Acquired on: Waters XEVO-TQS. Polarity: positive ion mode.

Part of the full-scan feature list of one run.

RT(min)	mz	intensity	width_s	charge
23.13	362.793	5.0e6	35	-
23.19	265.889	8.9e6	234	-
23.19	432.751	8.9e6	101	-
23.19	104.660	8.1e6	92	-
23.19	269.282	8.0e6	114	-
23.19	104.724	7.9e6	114	-
23.19	246.944	7.8e6	120	-
23.19	358.953	7.3e6	380	-
23.19	350.952	7.1e6	89	-
23.19	359.081	6.9e6	408	-
23.19	187.227	6.8e6	85	-
23.19	335.655	6.6e6	161	-
23.19	348.904	6.5e6	60	-
23.19	246.880	6.2e6	73	-
23.19	417.005	5.5e6	19	-
23.24	514.741	8.7e6	66	-
23.24	262.369	8.2e6	73	-
23.24	334.183	7.1e6	358	-
23.24	336.103	7.0e6	139	-
23.24	416.749	7.0e6	28	-
23.24	514.933	6.7e6	54	-
23.24	271.586	6.6e6	44	-
23.24	348.840	6.6e6	199	-
23.24	416.685	6.6e6	79	-
23.24	335.079	6.4e6	171	-
23.24	272.034	5.6e6	57	-
23.24	246.624	5.1e6	63	-
23.24	315.045	4.9e6	28	-
23.29	104.788	9.1e6	104	-
23.29	105.172	8.6e6	85	-
23.29	432.431	7.5e6	70	-
23.29	246.752	6.6e6	76	-
23.29	515.061	6.5e6	22	-
23.29	246.816	6.5e6	70	-
23.29	350.888	6.4e6	32	-
23.29	416.877	6.3e6	82	-
23.29	344.296	5.1e6	28	-
23.34	105.044	9.3e6	133	-
23.34	335.975	9.2e6	168	-
23.34	335.847	8.8e6	177	-
23.34	265.761	8.5e6	212	-
23.34	336.039	7.7e6	171	-
23.34	336.167	7.1e6	123	-
23.34	271.650	7.0e6	41	-
23.34	334.951	6.6e6	206	-
23.34	246.688	6.6e6	82	-
23.34	433.071	6.5e6	70	-
23.34	253.344	6.2e6	60	-
23.34	426.798	6.1e6	47	-
23.34	300.964	5.8e6	63	-
23.34	334.631	5.6e6	136	-
23.34	336.295	5.5e6	32	-
23.34	266.273	5.4e6	35	-
23.34	328.422	5.3e6	35	-
23.40	266.017	9.3e6	221	-
23.40	336.231	8.4e6	63	-
23.40	433.007	8.1e6	89	-
23.40	344.360	7.9e6	76	-
23.40	335.911	7.8e6	180	-
23.40	514.613	7.7e6	57	-
23.40	271.906	6.9e6	76	-
23.40	246.560	5.9e6	57	-
23.40	351.080	5.6e6	66	-
23.45	333.799	9.3e6	316	-
23.45	104.852	9.1e6	127	-
23.45	334.887	6.9e6	202	-
23.45	271.714	6.6e6	73	-
23.45	426.734	5.8e6	32	-
23.45	410.925	5.7e6	32	-
23.45	426.606	5.4e6	54	-
23.50	333.863	9.4e6	332	-
23.50	265.825	8.2e6	215	-
23.50	334.759	7.0e6	190	-
23.50	305.188	5.9e6	38	-
23.55	345.192	7.5e6	104	-
23.55	300.836	6.0e6	123	-
23.55	229.150	5.7e6	22	-
23.55	338.855	5.4e6	41	-
23.61	265.697	7.6e6	155	-
23.61	410.605	5.2e6	22	-
23.61	193.691	5.0e6	22	-
23.66	333.927	9.4e6	288	-
23.66	358.697	6.9e6	28	-
23.66	359.273	5.3e6	41	-
23.71	328.550	8.4e6	174	-
23.77	265.505	6.5e6	16	-
23.82	152.536	5.2e6	35	-
23.87	329.190	7.2e6	161	-
23.92	245.984	7.0e6	16	-
23.92	228.638	6.0e6	38	-
23.98	202.716	6.3e6	16	-
23.98	348.904	5.5e6	38	-
24.03	360.425	6.4e6	22	-
24.03	331.559	6.2e6	19	-
24.03	369.066	5.4e6	35	-
24.03	146.712	4.7e6	25	-
24.08	304.804	7.0e6	440	-
24.08	257.121	6.7e6	60	-
24.08	202.780	6.7e6	47	-
24.08	147.032	6.3e6	22	-
24.08	245.856	6.0e6	28	-
24.08	281.443	5.7e6	28	-
24.13	328.486	6.6e6	123	-
24.13	165.337	6.5e6	32	-
24.19	228.958	6.5e6	301	-
24.29	144.216	8.1e6	32	-
24.29	166.105	7.6e6	51	-
24.29	245.664	6.1e6	22	-
24.29	304.548	5.7e6	35	-
24.29	142.359	5.6e6	35	-
24.35	81.042	8.2e6	28	-
24.35	304.676	6.3e6	22	-
24.40	287.907	6.4e6	32	-
24.40	304.612	6.1e6	22	-
24.40	281.507	5.9e6	25	-
24.40	369.002	5.3e6	28	-
24.45	282.147	6.9e6	47	-
24.45	203.100	5.9e6	28	-
24.45	186.651	5.8e6	25	-
24.50	360.297	7.5e6	22	-
24.50	297.380	5.9e6	35	-
24.50	333.543	5.2e6	19	-
24.56	226.206	6.9e6	28	-
24.56	436.975	5.8e6	28	-
